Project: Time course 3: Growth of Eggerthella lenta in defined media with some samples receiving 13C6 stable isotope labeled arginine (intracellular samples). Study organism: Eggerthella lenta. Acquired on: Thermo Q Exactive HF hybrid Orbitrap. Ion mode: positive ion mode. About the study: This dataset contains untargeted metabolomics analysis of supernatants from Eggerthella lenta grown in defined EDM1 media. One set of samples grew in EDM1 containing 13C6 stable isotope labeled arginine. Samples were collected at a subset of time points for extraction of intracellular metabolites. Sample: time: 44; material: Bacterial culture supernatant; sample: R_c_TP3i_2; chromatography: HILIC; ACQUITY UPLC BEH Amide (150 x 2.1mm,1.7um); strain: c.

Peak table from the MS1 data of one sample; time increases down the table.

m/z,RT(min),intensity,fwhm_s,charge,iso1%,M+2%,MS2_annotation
141.9588,3.64,2.0e7,2,-,-,-,
103.9557,3.65,7.5e5,28,-,-,-,
144.9823,3.67,7.4e6,10,-,-,-,
77.0390,3.67,6.0e5,5,-,-,-,
97.9689,3.70,4.4e6,6,-,-,-,
74.0965,3.72,1.0e7,8,1,5,-,
113.9639,3.74,2.5e6,16,-,-,-,
86.0965,3.77,1.4e6,9,-,-,-,C5H12N+
118.1228,3.78,7.6e6,9,1,7,-,C6H16NO+
77.0390,3.78,6.1e5,12,-,-,-,
86.0965,3.80,1.5e6,11,-,-,-,C5H12N+
74.0965,3.91,9.4e6,10,-,-,-,
158.0272,3.91,6.2e6,29,-,-,-,
141.9588,3.92,2.0e7,9,-,-,-,
74.0965,3.95,9.1e6,4,-,-,-,
141.9588,4.02,2.0e7,6,-,-,-,
100.0758,4.02,2.9e6,23,-,-,-,
144.9823,4.03,6.7e6,9,-,-,-,
97.9689,4.03,4.5e6,15,-,-,-,
197.1732,4.03,4.2e6,349,-,-,-,
199.1887,4.03,1.7e6,347,-,-,-,
77.0390,4.03,6.4e5,20,1,9,-,
87.0918,4.03,6.0e5,5,-,-,-,
158.0272,4.04,6.2e6,11,-,-,-,
86.0965,4.08,1.0e6,12,-,-,-,C5H12N+
72.0809,4.08,8.7e5,50,-,-,-,
142.0864,4.08,7.2e5,216,1,10,5,
74.0965,4.10,1.1e7,8,-,-,-,
141.9588,4.11,2.2e7,7,-,-,-,
74.0966,4.23,1.1e7,2,-,-,-,
72.0809,4.23,7.2e5,4,-,-,-,
158.0272,4.24,6.1e6,6,-,-,-,
100.0758,4.24,2.7e6,11,-,-,-,
72.0809,4.25,7.6e5,4,-,-,-,
141.9588,4.28,2.5e7,6,-,-,-,
72.0809,4.28,8.2e5,4,-,-,-,
87.0918,4.28,6.6e5,12,-,-,-,
74.0965,4.29,1.2e7,6,1,4,-,
69.0449,4.29,6.9e5,7,-,-,-,
97.9689,4.31,6.2e6,15,-,-,-,
118.0653,4.31,4.2e6,50,1,1,-,
141.9588,4.32,2.8e7,4,-,-,-,
158.1178,4.32,2.2e6,245,-,-,-,C8H16NO2+
86.0967,4.32,1.0e6,4,-,-,-,
87.0918,4.32,6.6e5,4,-,-,-,
77.0390,4.32,5.8e5,2,-,-,-,
144.9823,4.36,5.9e6,30,-,-,-,
158.0272,4.37,5.8e6,11,-,-,-,
77.0390,4.37,6.1e5,3,-,-,-,
72.9372,4.42,7.4e5,24,-,-,-,
87.0918,4.42,7.1e5,5,-,-,-,
72.0809,4.45,7.7e5,5,-,-,-,
113.9639,4.48,3.6e6,35,1,2,-,
77.0390,4.48,6.2e5,5,-,-,-,
74.0965,4.50,1.5e7,7,1,5,-,
60.0446,4.50,5.6e5,20,-,-,-,
141.9588,4.56,3.3e7,16,-,-,-,
74.0965,4.56,1.3e7,4,-,-,-,
100.0758,4.56,2.7e6,16,-,-,-,
86.0965,4.56,9.3e5,9,-,-,-,C5H12N+
87.0918,4.56,7.7e5,9,-,-,-,
74.0966,4.58,1.2e7,3,-,-,-,
98.5121,4.58,9.1e5,39,-,-,-,
158.0272,4.63,6.6e6,21,-,-,-,
98.5122,4.65,9.4e5,4,-,-,-,
72.9372,4.67,7.9e5,6,-,-,-,
74.0965,4.68,1.2e7,4,-,-,-,
118.1227,4.68,1.6e6,2,-,-,-,
74.0965,4.71,1.3e7,7,-,-,-,
159.9694,4.71,4.8e6,89,-,-,-,
113.9638,4.71,3.8e6,12,-,-,-,
87.0918,4.71,9.5e5,8,-,-,-,C4H11N2+
72.0809,4.71,8.2e5,20,-,-,-,
144.1021,4.71,6.1e5,238,-,-,-,C7H14NO2+
97.9689,4.72,7.4e6,22,1,2,-,
287.8892,4.72,4.5e6,48,1,8,-,
328.9158,4.72,2.0e6,48,1,12,13,
305.8997,4.72,8.8e5,70,-,-,-,
285.8939,4.72,6.2e5,46,-,-,-,
141.9588,4.73,3.3e7,11,-,-,-,
118.1227,4.73,5.3e6,4,1,6,-,
100.0758,4.73,2.7e6,8,-,-,-,
75.0999,4.74,6.2e5,20,-,-,-,
114.0664,4.78,6.1e5,6,-,-,-,
74.0965,4.82,1.2e7,3,-,-,-,
97.9689,4.82,6.8e6,3,-,-,-,
98.5121,4.82,1.5e6,6,-,-,-,
87.0918,4.82,8.4e5,2,-,-,-,C4H11N2+
72.9372,4.82,8.2e5,7,-,-,-,
141.9588,4.84,3.1e7,5,-,-,-,
144.9823,4.84,5.1e6,6,-,-,-,
160.1083,4.84,5.9e5,4,-,-,-,
86.0965,4.85,9.1e5,4,-,-,-,
98.5121,4.87,1.5e6,3,-,-,-,
110.0202,4.87,6.6e5,5,-,-,-,
113.9638,4.87,3.7e6,10,-,-,-,
87.0918,4.87,9.1e5,4,-,-,-,
77.0390,4.87,6.5e5,22,-,-,-,
98.5122,4.91,1.7e6,2,-,-,-,
100.1122,4.96,7.8e6,4,1,6,-,C6H14N+
